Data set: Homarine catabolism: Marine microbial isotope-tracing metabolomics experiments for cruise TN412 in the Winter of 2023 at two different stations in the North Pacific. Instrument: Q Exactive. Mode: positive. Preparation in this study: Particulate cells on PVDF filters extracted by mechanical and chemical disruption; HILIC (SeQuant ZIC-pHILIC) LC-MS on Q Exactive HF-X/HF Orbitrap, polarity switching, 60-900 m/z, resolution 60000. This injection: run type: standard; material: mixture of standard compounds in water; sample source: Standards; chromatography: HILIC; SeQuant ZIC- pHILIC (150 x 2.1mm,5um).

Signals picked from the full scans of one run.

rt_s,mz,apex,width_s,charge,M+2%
1330,90.092,1.5e5,356,-,-
1331,295.978,2.4e4,51,-,-
1332,207.073,2.4e4,15,-,-
1334,84.064,3.1e4,18,-,-
1335,439.995,2.2e4,83,-,-
1336,280.002,2.2e4,21,-,-
1337,309.041,2.5e4,26,-,-
1340,226.180,3.1e4,41,-,-
1345,96.089,7.3e4,39,-,-
1345,157.029,3.7e4,41,-,-
1345,245.020,2.6e4,7,-,-
1345,525.894,2.4e4,23,-,-
1348,122.072,3.1e4,70,-,-
1348,105.074,2.2e4,12,-,-
1350,72.081,1.3e5,326,-,-
1350,195.975,2.5e4,99,-,-
1351,120.056,2.6e4,12,-,-
1351,339.264,2.4e4,28,-,-
1351,213.077,2.4e4,6,-,-
1351,91.051,2.3e4,13,-,-
1352,111.067,4.1e4,216,-,-
1352,115.123,3.5e4,61,-,-
1352,284.295,2.4e4,9,-,-
1353,112.062,1.0e5,21,-,-
1353,94.546,9.2e4,24,-,-
1353,70.066,7.3e4,83,-,-
1353,650.884,2.3e4,27,-,-
1355,101.028,3.8e4,23,-,-
1355,105.074,2.2e4,7,-,-
1356,97.040,4.7e4,22,-,-
1356,524.897,2.4e4,32,-,-
1357,137.082,3.8e4,106,-,-
1357,96.081,3.5e4,75,-,-
1357,85.051,2.2e4,14,-,-
1358,176.093,5.6e4,138,-,-
1358,123.067,4.4e4,111,-,-
1358,142.048,2.4e4,58,-,-
1358,112.087,2.3e4,35,-,-
1359,178.123,2.4e4,50,-,-
1360,165.064,3.0e4,23,-,-
1361,96.056,2.9e4,24,-,-
1362,172.116,3.7e4,27,-,-
1364,124.051,4.6e4,109,-,-
1364,319.114,3.3e4,14,-,-
1365,101.028,3.6e4,7,-,-
1365,178.986,3.1e4,20,-,-
1365,199.006,2.6e4,32,-,-
1365,496.918,2.5e4,68,-,-
1365,98.061,2.2e4,28,-,-
1372,241.010,3.5e4,55,-,-
1373,126.041,9.0e4,312,-,-
1373,181.939,3.0e4,22,-,-
1373,124.087,7.6e4,24,-,-
1373,240.986,2.2e4,64,-,-
1374,152.047,4.8e4,40,-,-
1375,142.061,6.4e4,166,-,-
1375,233.981,3.3e4,35,-,-
1375,543.941,2.8e4,25,-,-
1376,75.100,4.7e4,195,-,-
1378,232.984,2.6e4,76,-,-
1379,77.039,5.9e4,37,-,-
1379,111.039,3.8e4,19,-,-
1379,234.134,2.4e4,20,-,-
1379,712.879,2.2e4,5,-,-
1380,94.546,1.0e5,9,-,-
1380,414.981,7.8e4,190,-,-
1380,502.915,4.2e4,56,-,-
1382,156.983,2.9e4,51,-,-
1383,396.970,5.9e4,41,-,-
1385,83.038,6.9e4,9,-,-
1385,120.973,6.4e4,5,-,-
1385,76.076,2.8e4,9,-,-
1386,190.956,8.4e4,69,-,-
1386,92.043,2.3e4,5,-,-
1387,94.547,8.2e4,20,-,-
1387,398.968,2.7e4,37,-,-
1387,523.896,2.6e4,58,-,-
1388,503.912,5.0e4,31,-,-
1389,141.005,9.0e4,61,-,-
1389,416.979,4.6e4,29,-,-
1389,605.893,3.3e4,48,-,-
1389,285.974,2.5e4,71,-,-
1390,603.894,3.6e4,30,-,-
1390,94.546,1.1e5,14,-,-
1390,370.991,3.4e4,24,-,-
1390,284.988,2.6e4,58,-,-
1390,234.134,2.4e4,11,-,-
1390,255.985,2.4e4,51,-,-
1391,501.914,7.8e4,34,-,-
1391,649.883,4.4e4,34,-,-
1391,192.954,2.8e4,66,-,-
1391,353.982,2.3e4,5,-,-
1391,431.945,2.2e4,12,-,-
1392,151.035,8.3e4,109,-,-
1392,314.997,8.2e4,111,1,-
1392,167.047,8.1e4,22,-,-
1392,103.051,5.9e4,24,-,-
1392,184.057,3.7e4,57,-,-
1392,182.024,2.9e4,43,-,-
1393,327.001,3.5e4,36,-,-
